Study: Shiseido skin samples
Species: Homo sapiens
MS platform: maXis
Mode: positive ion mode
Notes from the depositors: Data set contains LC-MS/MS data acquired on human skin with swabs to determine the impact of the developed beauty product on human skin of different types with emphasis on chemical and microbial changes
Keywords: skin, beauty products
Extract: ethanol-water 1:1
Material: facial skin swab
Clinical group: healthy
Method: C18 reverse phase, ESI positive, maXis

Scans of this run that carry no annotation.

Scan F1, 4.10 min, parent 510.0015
tall (>20%): [149.0677; 174.0492; 291.1157; 433.9443; 451.9161; 471.2647; 498.4964; 507.3158; 507.4963; 507.9925]

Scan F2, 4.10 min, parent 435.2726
tall (>20%): [435.2715]
medium (5-20%): [110.0710; 246.1145; 305.8672; 357.8724; 383.2220; 392.8638; 403.1478; 424.9299; 433.2541]

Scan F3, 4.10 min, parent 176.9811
tall (>20%): [105.0339; 106.0347; 159.9688; 176.9827]
medium (5-20%): [88.9324; 159.0819; 162.0075; 173.0494; 174.9830]
short (<5%): [151.0252]

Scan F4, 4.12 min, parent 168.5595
tall (>20%): [105.0356; 110.0848; 112.9954; 133.0180]

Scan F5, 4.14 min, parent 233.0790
tall (>20%): [233.0800]
medium (5-20%): [147.9823; 199.0652; 203.1151; 215.0280; 216.1859]
short (<5%): [194.7681]

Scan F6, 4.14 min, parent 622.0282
tall (>20%): [622.0320]
medium (5-20%): [133.0808; 161.0964; 166.0901; 290.9302; 372.6913; 381.1884; 401.0911; 409.7131; 579.3180]

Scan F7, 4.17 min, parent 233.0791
tall (>20%): [215.0509; 233.0786]
medium (5-20%): [163.1037; 176.0976; 201.0799; 204.1121; 213.0767; 213.9279; 223.0981]
short (<5%): [179.0696]

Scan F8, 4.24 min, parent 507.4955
tall (>20%): [228.9048; 251.1308; 353.8756; 404.8679; 475.8290; 487.4043; 498.4933; 504.3114; 505.2775; 507.5015]

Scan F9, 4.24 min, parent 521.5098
tall (>20%): [454.9310; 498.4901; 507.4979; 508.0165; 519.3185]
medium (5-20%): [95.0309; 199.1406; 329.1298; 479.6669; 519.0059]

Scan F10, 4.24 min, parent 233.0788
tall (>20%): [233.0805]
medium (5-20%): [93.0130; 94.0831; 179.0830; 182.9449; 184.0946; 195.1145; 225.0709; 227.9332]

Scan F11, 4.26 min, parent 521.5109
tall (>20%): [133.0891; 244.9889; 341.9306; 450.2589; 454.9326; 498.5019; 507.5019; 507.9936; 519.2939; 519.3275]

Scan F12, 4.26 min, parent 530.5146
tall (>20%): [123.1169; 137.0609; 177.1127; 361.1667; 474.1468; 488.3820; 498.4994; 506.1631; 507.5104; 507.9991]

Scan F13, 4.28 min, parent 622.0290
tall (>20%): [622.0292]
medium (5-20%): [263.1602; 269.9966; 270.9195; 294.0465; 379.2088; 455.9991; 517.2650; 531.3149; 619.3879]

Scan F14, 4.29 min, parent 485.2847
tall (>20%): [103.0760; 147.1016; 151.0781; 199.0961; 223.9355; 251.1297; 285.0281; 469.1628; 483.2611; 485.2908]

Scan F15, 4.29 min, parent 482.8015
tall (>20%): [89.0610; 99.0444; 117.0919; 137.0608; 147.1013; 177.1094; 221.1445; 283.2451; 289.2071; 481.2442]

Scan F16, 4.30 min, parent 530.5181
tall (>20%): [93.0718; 167.0736; 224.1367; 276.9826; 319.9339; 323.1109; 424.4634; 507.4976; 519.1459; 527.8410]

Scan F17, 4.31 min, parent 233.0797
tall (>20%): [233.0811]
medium (5-20%): [93.0680; 174.0213; 176.8941; 205.0424; 220.1175]
short (<5%): [94.9105]

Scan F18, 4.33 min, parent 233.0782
tall (>20%): [233.0778]
medium (5-20%): [144.9561; 187.0620; 216.0918]

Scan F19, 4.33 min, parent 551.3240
tall (>20%): [549.3002; 549.3382; 551.3215]
medium (5-20%): [103.0739; 147.1026; 235.7896; 287.0555; 502.4258; 523.5556; 527.0002]

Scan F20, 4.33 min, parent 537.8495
tall (>20%): [89.0587; 103.0756; 117.0915; 147.1004; 211.1242; 254.9035; 316.1916; 535.2725; 535.3209; 536.3339]

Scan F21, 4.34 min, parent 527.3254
tall (>20%): [89.0605; 117.0928; 217.1218; 266.1721; 296.1735; 380.3434; 421.2981; 494.2651; 507.4949; 513.2840]

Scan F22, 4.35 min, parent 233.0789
tall (>20%): [233.0791]
medium (5-20%): [101.0576; 173.0471; 179.1769; 198.0974; 211.0834; 211.1225; 214.1109; 215.0834]

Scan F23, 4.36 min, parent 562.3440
tall (>20%): [103.0744; 117.0915; 147.0992; 161.1439; 177.1115; 203.1624; 268.1683; 503.1014; 542.1777; 549.2798]

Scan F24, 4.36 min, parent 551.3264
tall (>20%): [89.0714; 103.0727; 124.0847; 171.1116; 191.1294; 365.1875; 537.0112; 549.3046; 549.3691; 551.3315]

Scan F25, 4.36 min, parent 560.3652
tall (>20%): [103.0734; 133.0874; 147.0972; 199.0866; 285.2094; 332.1148; 397.8576; 437.1313; 447.2842; 558.8301]

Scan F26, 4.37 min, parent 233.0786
tall (>20%): [164.9256; 233.0779]
medium (5-20%): [125.0628; 140.0005; 154.0459; 157.0163; 171.0445; 188.0695; 208.9274; 212.0894]

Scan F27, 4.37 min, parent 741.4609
tall (>20%): [741.4659]
medium (5-20%): [96.0527; 119.0880; 184.0752; 388.6902; 429.1572; 669.5341; 706.2048; 738.8194; 739.4344]

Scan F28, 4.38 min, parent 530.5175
tall (>20%): [378.0665; 380.8476; 381.2291; 415.2147; 498.5110; 500.4776; 507.5042; 508.0271; 518.9951; 524.8455]

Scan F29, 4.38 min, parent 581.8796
tall (>20%): [103.0815; 147.1054; 209.0893; 309.1637; 354.1165; 479.1737; 508.1507; 548.5931; 579.3578; 580.3422]

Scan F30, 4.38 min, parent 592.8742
tall (>20%): [89.0765; 103.0755; 133.0875; 147.1059; 419.8842; 479.2676; 487.1273; 591.3105; 591.3379; 592.8665]

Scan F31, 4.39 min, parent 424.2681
tall (>20%): [103.0747; 177.1122]
medium (5-20%): [148.0129; 173.1001; 178.1145; 191.1277; 253.1528; 312.1563; 317.2188; 413.8446]

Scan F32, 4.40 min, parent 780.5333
tall (>20%): [780.5327]
medium (5-20%): [117.0924; 145.0965; 171.1000; 465.2328; 522.3418; 523.1422; 584.3420; 612.7875; 647.5787]

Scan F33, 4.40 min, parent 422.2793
tall (>20%): [103.0744; 139.0702; 147.1014; 177.1095; 184.0768; 202.1089; 215.1335; 253.1714; 405.2332; 412.8292]

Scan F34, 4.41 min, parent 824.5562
tall (>20%): [824.5476]
medium (5-20%): [157.1014; 161.1210; 179.1049; 187.1154; 309.0578; 358.8905; 360.0585; 413.2486; 732.7125]

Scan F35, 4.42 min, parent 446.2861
tall (>20%): [89.0600; 103.0759; 117.0948; 123.1208; 133.0851; 147.1013; 161.1179; 177.1086; 191.1275; 279.1775]

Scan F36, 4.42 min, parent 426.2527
tall (>20%): [103.0753; 219.1310; 269.1164; 373.1729; 380.1117; 403.2739; 424.2765; 426.2472]
medium (5-20%): [207.0997; 407.2085]

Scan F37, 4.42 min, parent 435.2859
tall (>20%): [89.0611; 117.0907; 138.0926; 147.1009; 177.1118; 191.1250; 239.1516; 284.8866; 433.2231; 433.2549]

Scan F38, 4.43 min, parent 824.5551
tall (>20%): [117.0935; 183.0616; 183.1057; 237.0751; 242.0795; 267.1542; 289.1750; 485.1389; 529.1615; 809.6143]

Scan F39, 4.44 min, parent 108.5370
tall (>20%): [87.0016; 88.0240; 90.9506; 97.0286]

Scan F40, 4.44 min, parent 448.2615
tall (>20%): [103.0728; 117.0921; 147.1051; 177.1098; 202.1173; 212.1099; 298.1925; 349.3668; 378.7328; 445.7571]

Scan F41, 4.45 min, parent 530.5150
tall (>20%): [124.1155; 165.0900; 191.1102; 221.1425; 245.0677; 258.9590; 261.1031; 441.4495; 498.5010; 507.4985]

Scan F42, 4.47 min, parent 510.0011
tall (>20%): [89.0597; 103.0754; 117.0920; 133.0875; 147.1007; 177.1136; 209.1260; 315.1808; 507.5001; 507.6185]

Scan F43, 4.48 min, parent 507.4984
tall (>20%): [103.0772; 147.1046; 287.6962; 289.1589; 291.1570; 341.2044; 484.3773; 504.3258; 505.2828; 507.5014]

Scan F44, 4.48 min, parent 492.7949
tall (>20%): [131.0712; 133.0858; 492.7905]
medium (5-20%): [103.0806; 109.0677; 221.1319; 249.8129; 426.3519; 432.1600; 468.9573]

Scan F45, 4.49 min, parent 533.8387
tall (>20%): [89.0601; 103.0753; 117.0911; 147.1019; 173.1002; 175.1348; 177.1124; 191.1360; 341.2114; 533.8436]

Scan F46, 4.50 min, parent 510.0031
tall (>20%): [103.0740; 133.0854; 147.1016; 480.4930; 498.4920; 507.4957; 508.0078]
medium (5-20%): [80.0572; 335.3758; 368.9699]

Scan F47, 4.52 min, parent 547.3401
tall (>20%): [89.0574; 103.0753; 117.0890; 133.0856; 161.1193; 177.1137; 217.1412]
medium (5-20%): [219.1239; 323.0697; 436.8460]

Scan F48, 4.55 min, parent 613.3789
tall (>20%): [103.0758; 117.0916; 133.0855; 147.1025; 161.1160; 199.0960; 202.1211; 205.1458; 293.6952]
medium (5-20%): [609.8652]

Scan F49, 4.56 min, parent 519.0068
tall (>20%): [85.0633; 301.9897; 310.8336; 442.9946; 498.4940; 507.4974; 507.9964; 517.2737; 517.3145]
medium (5-20%): [432.2813]

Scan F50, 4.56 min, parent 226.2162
tall (>20%): [209.9544; 226.2122]
medium (5-20%): [139.0715; 152.9904; 164.0217; 166.0529; 173.1106; 206.9758; 209.1545]

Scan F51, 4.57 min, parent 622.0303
tall (>20%): [622.0312]
medium (5-20%): [89.0624; 103.0748; 147.0989; 161.1151; 191.1273; 265.9460; 461.2695; 619.3806; 619.4277]

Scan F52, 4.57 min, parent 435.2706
tall (>20%): [103.0735; 433.2515; 435.2716]
medium (5-20%): [147.1037; 155.0953; 221.1373; 223.7833; 335.2188; 370.0085; 417.2487]

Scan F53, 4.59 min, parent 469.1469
tall (>20%): [469.1495]
medium (5-20%): [103.0757; 165.1284; 177.1093; 301.9083; 383.1816; 408.6609; 431.8449; 466.2819; 467.2592]

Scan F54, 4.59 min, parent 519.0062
tall (>20%): [95.0883; 177.1135; 318.1508; 342.9285; 451.4872; 467.7911; 498.4908; 499.0029; 507.5013; 517.3231]

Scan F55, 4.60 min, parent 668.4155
tall (>20%): [665.8953; 668.4219]
medium (5-20%): [103.0768; 206.1343; 277.0594; 365.8619; 403.2650; 413.2843; 454.7891; 611.2704]

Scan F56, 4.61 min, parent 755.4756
tall (>20%): [755.4783]
short (<5%): [89.0581; 145.0796; 240.1412; 265.0933; 277.0730; 408.3596; 593.7600; 600.5388; 752.5325]

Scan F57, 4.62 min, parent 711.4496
tall (>20%): [711.4455]
medium (5-20%): [87.0450; 103.0738; 118.0952; 191.1370; 235.1070; 347.7221; 500.7891; 510.2063; 690.6718]

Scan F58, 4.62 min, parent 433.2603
tall (>20%): [431.2556; 433.2623]
medium (5-20%): [145.0444; 147.1045; 153.0647; 155.1083; 177.1234; 193.1332; 430.7513; 431.2088]

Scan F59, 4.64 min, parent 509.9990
tall (>20%): [89.0590; 103.0747; 117.0914; 133.0861; 147.1004; 191.1308; 451.4966; 498.4954; 507.5031; 508.2656]

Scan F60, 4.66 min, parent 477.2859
tall (>20%): [477.2852]
medium (5-20%): [103.0777; 117.0910; 133.0916; 137.0594; 147.0993; 243.0936; 474.2742; 475.2814; 475.3083]

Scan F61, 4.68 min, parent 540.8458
tall (>20%): [103.0753; 117.0915; 133.0819; 147.0975; 540.8501]
medium (5-20%): [161.1161; 177.1143; 191.1274; 205.1422; 253.1518]

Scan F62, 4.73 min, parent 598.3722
tall (>20%): [89.0566; 102.0634; 103.0752; 117.0917; 133.0878; 147.1023; 175.0955; 177.1150; 191.1266; 244.8940]

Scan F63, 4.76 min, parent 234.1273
tall (>20%): [134.9429; 177.9633; 193.9604; 204.0363; 204.1019; 211.0611; 211.9733; 216.9651; 222.0048]

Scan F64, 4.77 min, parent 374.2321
tall (>20%): [160.9874; 374.2358]
medium (5-20%): [202.1071; 209.1507; 214.2564; 293.1381; 305.1318; 354.3211; 372.2063; 372.2481]

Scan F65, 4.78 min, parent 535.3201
tall (>20%): [103.0722; 117.0966; 165.0532; 183.1048; 185.0440; 233.0765; 233.1013; 339.2195; 453.9059; 533.3146]

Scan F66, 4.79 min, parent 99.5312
tall (>20%): [79.0188; 88.0204; 97.0068]

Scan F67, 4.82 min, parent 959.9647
tall (>20%): [167.0696; 316.8282; 959.9670]
medium (5-20%): [226.9812; 316.2975; 507.4989; 637.1332; 823.2024; 864.7925; 957.4243]

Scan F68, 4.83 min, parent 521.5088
tall (>20%): [117.0917; 147.1009; 209.1373; 250.1436; 279.7003; 337.2202; 498.4943; 507.4949; 519.2876; 519.3360]

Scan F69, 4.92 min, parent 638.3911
tall (>20%): [638.3829]
medium (5-20%): [89.0602; 103.0738; 117.0901; 147.0995; 177.1121; 635.3810; 635.9053; 636.3998]
short (<5%): [97.0624]

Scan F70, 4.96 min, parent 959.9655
tall (>20%): [959.9640]
medium (5-20%): [144.0722; 293.9434; 454.0407; 473.9990; 581.7015; 741.7756; 761.8582; 957.9852; 958.0516]

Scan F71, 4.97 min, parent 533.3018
tall (>20%): [103.0797; 139.1224; 151.1016; 177.1117; 214.1327; 271.9276; 279.1516; 421.3356; 531.2863; 531.5243]

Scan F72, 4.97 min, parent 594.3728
tall (>20%): [89.0872; 101.0602; 117.0909; 177.1158; 199.0929; 265.1478; 318.9009; 351.1767; 514.8274; 591.3629]

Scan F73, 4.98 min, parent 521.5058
tall (>20%): [238.9496; 329.9741; 359.3370; 431.4993; 454.9332; 498.4907; 498.9816; 507.5029; 508.0034; 519.3265]

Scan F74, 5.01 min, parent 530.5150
tall (>20%): [133.0827; 147.1024; 177.1132; 191.1267; 350.9790; 390.8808; 488.8285; 498.4932; 519.0099; 519.5309]

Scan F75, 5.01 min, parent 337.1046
tall (>20%): [163.0775; 269.9156; 335.2224; 337.1046]
medium (5-20%): [133.0897; 151.0354; 223.0683; 276.9353; 326.1709; 335.1874]

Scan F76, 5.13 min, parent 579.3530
tall (>20%): [558.3333; 579.3548]
medium (5-20%): [147.1002; 148.1069; 175.0964; 311.1926; 576.3439; 576.8417; 577.3359; 577.3715]

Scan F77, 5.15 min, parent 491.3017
tall (>20%): [151.0808; 488.8231; 489.3460; 491.3064]
medium (5-20%): [89.0616; 101.0632; 176.1257; 177.1075; 221.0847; 487.3051]

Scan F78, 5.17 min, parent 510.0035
tall (>20%): [103.0751; 133.0846; 147.1035; 161.1158; 196.1115; 210.1015; 451.4973; 498.4965; 507.4934; 508.0031]

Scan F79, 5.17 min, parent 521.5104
tall (>20%): [103.0754; 117.0901; 133.0871; 147.1009; 177.1123; 235.1562; 498.4896; 507.5067; 516.5074; 519.3328]

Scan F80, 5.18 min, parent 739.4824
tall (>20%): [739.4847]
medium (5-20%): [117.0978; 177.0897; 210.1475; 295.2040; 438.2023; 505.3060; 568.3173; 658.8114; 737.4339]

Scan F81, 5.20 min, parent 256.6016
tall (>20%): [156.0401; 169.0490; 178.0599; 209.0545; 216.1481; 227.0854; 243.9279; 244.1373; 245.0931; 254.1031]

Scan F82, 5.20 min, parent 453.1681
tall (>20%): [103.0758; 133.0840; 453.1646]
medium (5-20%): [89.0612; 147.1028; 177.1164; 186.1384; 298.1533; 392.4233; 445.2594]

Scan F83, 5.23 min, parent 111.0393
tall (>20%): [74.9749; 88.0238; 90.0097; 100.0331]

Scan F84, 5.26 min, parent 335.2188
tall (>20%): [335.2186]
medium (5-20%): [101.0658; 237.1127]
short (<5%): [175.1454; 195.0915; 224.1715; 245.0443; 247.0871; 249.0864; 333.1961]

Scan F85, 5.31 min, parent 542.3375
tall (>20%): [103.0751; 542.3345]
medium (5-20%): [117.0909; 133.0864; 147.1028; 161.1202; 191.1269; 539.8301; 539.8483; 540.3552]

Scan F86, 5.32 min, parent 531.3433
tall (>20%): [89.0608; 103.0761; 117.0922; 133.0864; 148.1014; 177.1130; 191.1254; 507.4916; 519.0037; 529.8080]

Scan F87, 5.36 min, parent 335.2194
tall (>20%): [335.2193]
medium (5-20%): [145.1012; 188.9249; 194.1059; 253.2533; 317.1827; 327.3775; 333.2003]
short (<5%): [207.0534; 241.1930]

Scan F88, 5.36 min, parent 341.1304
tall (>20%): [172.9435; 190.9534; 305.1054; 323.1257; 339.2917; 341.1311]
medium (5-20%): [154.9368; 246.9103; 339.1794; 339.2512]

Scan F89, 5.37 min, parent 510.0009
tall (>20%): [103.0762; 117.0915; 147.1013; 177.1090; 179.1322; 189.1495; 191.1250; 337.2257; 439.2932; 477.1783]

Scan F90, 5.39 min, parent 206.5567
tall (>20%): [105.0341; 197.0148]
medium (5-20%): [106.0358; 160.9913; 178.9992; 195.0500; 204.0553]
short (<5%): [128.9615; 188.9961; 195.1749]

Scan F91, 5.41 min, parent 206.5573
tall (>20%): [105.0336; 197.0127]
medium (5-20%): [160.9899; 179.0006; 195.0501]
short (<5%): [107.0364; 204.0536]

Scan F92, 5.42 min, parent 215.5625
tall (>20%): [105.0328; 179.0028; 195.0459; 197.0126]
medium (5-20%): [143.1072; 176.1150; 186.0445; 191.0295; 198.0487; 204.0541]

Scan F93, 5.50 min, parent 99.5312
tall (>20%): [81.5210; 88.0218; 90.5257; 97.0296; 99.5294]
short (<5%): [88.4885]

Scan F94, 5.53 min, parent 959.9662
tall (>20%): [295.0223; 959.9637]
medium (5-20%): [401.2174; 496.9639; 572.2772; 621.9270; 662.0795; 687.0179; 847.6456; 942.5595]

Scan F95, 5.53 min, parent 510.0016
tall (>20%): [117.0890; 133.0847; 147.1025; 148.1109; 229.9259; 283.1814; 420.9493; 465.2322; 489.4798; 507.4936]

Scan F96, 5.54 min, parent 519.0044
tall (>20%): [87.0447; 131.1099; 177.1118; 209.1363; 498.4924; 507.5012; 507.9985]
medium (5-20%): [103.0733; 219.1571; 517.2999]

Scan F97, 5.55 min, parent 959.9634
tall (>20%): [958.0585; 959.9657]
medium (5-20%): [225.1101; 376.1703; 441.2114; 502.2387; 539.7760; 587.0344; 590.8435; 696.0295]

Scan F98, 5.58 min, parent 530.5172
tall (>20%): [89.0620; 117.0858; 133.0834; 147.1003; 177.1142; 485.3299; 507.4923; 510.0020; 527.3254; 527.8295]

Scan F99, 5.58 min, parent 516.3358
tall (>20%): [89.0595; 117.0918; 133.0870; 161.1185; 177.1132; 205.1418; 209.1256; 321.9766; 498.9903; 507.4967]

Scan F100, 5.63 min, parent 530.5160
tall (>20%): [147.1030; 271.9218; 471.3164; 498.5038; 498.9966; 507.5061; 510.0023; 519.4314; 527.8309; 528.3334]

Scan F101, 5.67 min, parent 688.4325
tall (>20%): [685.9423; 686.4655; 688.4258]
medium (5-20%): [187.1112; 381.8029; 401.2399; 525.3556; 596.6367; 608.9245; 669.4036]

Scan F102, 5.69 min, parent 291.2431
tall (>20%): [291.2453]
medium (5-20%): [88.0587; 107.0851; 136.1090; 141.1065; 149.1296; 176.0226; 231.2483; 259.8879; 278.9432]

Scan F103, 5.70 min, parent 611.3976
tall (>20%): [103.0754; 109.0795; 131.1078; 146.0896; 147.1008; 165.1131; 175.1309; 191.1281; 451.2793; 497.3283]

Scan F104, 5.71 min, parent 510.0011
tall (>20%): [507.4957; 507.9989]
medium (5-20%): [153.1147; 229.9201; 285.1006; 287.9944; 351.1194; 498.5318; 498.9975; 508.4901]

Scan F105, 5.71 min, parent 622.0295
tall (>20%): [117.0906; 619.3917; 619.9034; 622.0284]
medium (5-20%): [103.0773; 148.1049; 161.1152; 393.9643; 413.9761; 451.3044]

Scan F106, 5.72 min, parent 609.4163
tall (>20%): [89.0594; 103.0751; 117.0912; 133.0863; 175.1348; 177.1171; 209.1331; 229.1753; 249.1730; 297.2057]

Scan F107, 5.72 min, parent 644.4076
tall (>20%): [644.4083]
medium (5-20%): [113.0605; 133.0849; 326.2502; 386.8904; 475.3087; 528.8118; 572.7247; 641.3968; 641.9246]

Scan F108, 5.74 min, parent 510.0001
tall (>20%): [101.0609; 131.1164; 133.0891; 147.1004; 177.1135; 251.0421; 411.8863; 491.7729; 498.4832; 507.5013]

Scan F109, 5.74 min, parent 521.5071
tall (>20%): [95.0116; 117.0900; 498.4929; 498.9817; 507.4951; 507.9924]
medium (5-20%): [184.0756; 339.9415; 447.2216; 451.4979]

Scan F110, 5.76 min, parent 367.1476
tall (>20%): [225.1548; 287.1909; 305.2039; 347.1879; 365.2414; 367.1437]
medium (5-20%): [241.1527; 269.1740; 321.2170; 357.7071]

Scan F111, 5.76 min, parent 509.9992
tall (>20%): [97.0690; 129.0927; 147.1023; 177.1126; 185.0944; 205.1452; 220.0993; 498.4922; 507.4833; 507.9917]

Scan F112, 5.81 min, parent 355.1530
tall (>20%): [355.1529]
medium (5-20%): [111.0788; 142.9417; 251.1787; 335.1718; 349.3394]
short (<5%): [225.1069; 237.8779; 301.0941; 353.2711]

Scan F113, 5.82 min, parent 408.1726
tall (>20%): [287.1890; 303.1608; 367.1435; 385.1529]
medium (5-20%): [109.1031; 245.0606; 323.1882; 368.6827; 402.1713; 404.1383]

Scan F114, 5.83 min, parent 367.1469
tall (>20%): [241.1442; 243.1659; 259.1545; 261.1783; 287.1922; 305.1960; 349.1535; 365.2391; 367.1457]
medium (5-20%): [277.2091]

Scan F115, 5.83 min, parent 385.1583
tall (>20%): [225.1525; 241.1486; 287.1911; 305.1976; 367.1444; 385.1548]
medium (5-20%): [243.1592; 261.1741; 368.1491; 369.1332]

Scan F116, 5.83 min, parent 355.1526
tall (>20%): [355.1495]
medium (5-20%): [142.9354; 161.0440; 195.1209; 265.1553; 287.1649; 294.1766; 294.9059; 328.8819; 330.1832]

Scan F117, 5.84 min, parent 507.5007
tall (>20%): [87.0468; 192.1365; 250.9276; 368.9616; 389.2309; 444.3651; 445.2268; 486.3018; 488.2708; 498.4943]

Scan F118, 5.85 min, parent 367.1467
tall (>20%): [260.1636; 261.1766; 287.0993; 287.1913; 302.8863; 365.1333; 367.1440]
medium (5-20%): [195.0991; 291.0891; 308.9078]
